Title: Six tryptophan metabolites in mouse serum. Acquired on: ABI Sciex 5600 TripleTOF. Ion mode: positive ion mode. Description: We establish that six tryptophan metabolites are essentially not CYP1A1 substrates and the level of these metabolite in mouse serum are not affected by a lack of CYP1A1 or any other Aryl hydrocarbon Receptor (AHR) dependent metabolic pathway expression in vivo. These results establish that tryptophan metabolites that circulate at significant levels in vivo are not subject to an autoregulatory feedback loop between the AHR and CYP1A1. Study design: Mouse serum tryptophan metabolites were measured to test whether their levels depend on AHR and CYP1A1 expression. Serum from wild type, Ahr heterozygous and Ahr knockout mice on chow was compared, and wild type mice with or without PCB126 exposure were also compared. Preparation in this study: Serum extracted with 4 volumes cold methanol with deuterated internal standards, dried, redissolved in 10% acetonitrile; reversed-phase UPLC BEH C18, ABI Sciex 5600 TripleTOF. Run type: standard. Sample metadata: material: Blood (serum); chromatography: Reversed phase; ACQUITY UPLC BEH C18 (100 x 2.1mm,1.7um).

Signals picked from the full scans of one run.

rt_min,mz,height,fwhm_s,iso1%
13.46,827.5394,1.6e3,12,-
13.46,825.0440,1.4e3,19,-
13.50,502.2918,5.0e3,36,-
13.50,770.5624,4.3e3,19,-
13.50,782.0626,3.6e3,40,-
13.50,800.0358,3.1e3,69,-
13.50,716.5249,3.0e3,17,-
13.50,880.4918,2.4e3,19,-
13.50,331.2081,2.3e3,24,-
13.50,403.7799,1.9e3,93,-
13.50,403.2758,1.7e3,107,-
13.50,850.5417,1.7e3,19,-
13.50,421.2529,1.6e3,19,-
13.54,789.5448,3.7e3,48,-
13.54,793.0531,3.6e3,40,-
13.54,524.3701,3.5e3,78,-
13.54,757.1537,3.3e3,26,-
13.54,798.5977,3.2e3,14,-
13.54,842.5237,2.5e3,26,-
13.54,822.6018,2.3e3,14,-
13.54,864.5010,1.8e3,12,-
13.54,795.0561,1.8e3,10,-
13.54,807.0611,1.6e3,38,-
13.54,724.5287,1.6e3,88,-
13.54,650.4014,1.5e3,14,-
13.54,802.0418,1.5e3,67,-
13.54,846.6033,1.3e3,14,-
13.58,758.5693,7.4e5,59,-
13.58,794.6020,9.6e3,59,-
13.58,850.5700,3.1e3,19,-
13.58,828.5475,3.0e3,33,-
13.58,411.2633,2.9e3,90,-
13.58,361.1675,2.4e3,97,-
13.58,383.3668,2.3e3,24,-
13.58,339.1611,2.2e3,33,-
13.58,934.5277,2.1e3,14,-
13.58,421.7539,2.1e3,45,-
13.58,849.5565,1.8e3,21,-
13.58,203.1427,1.6e3,10,-
13.58,745.5926,1.5e3,21,-
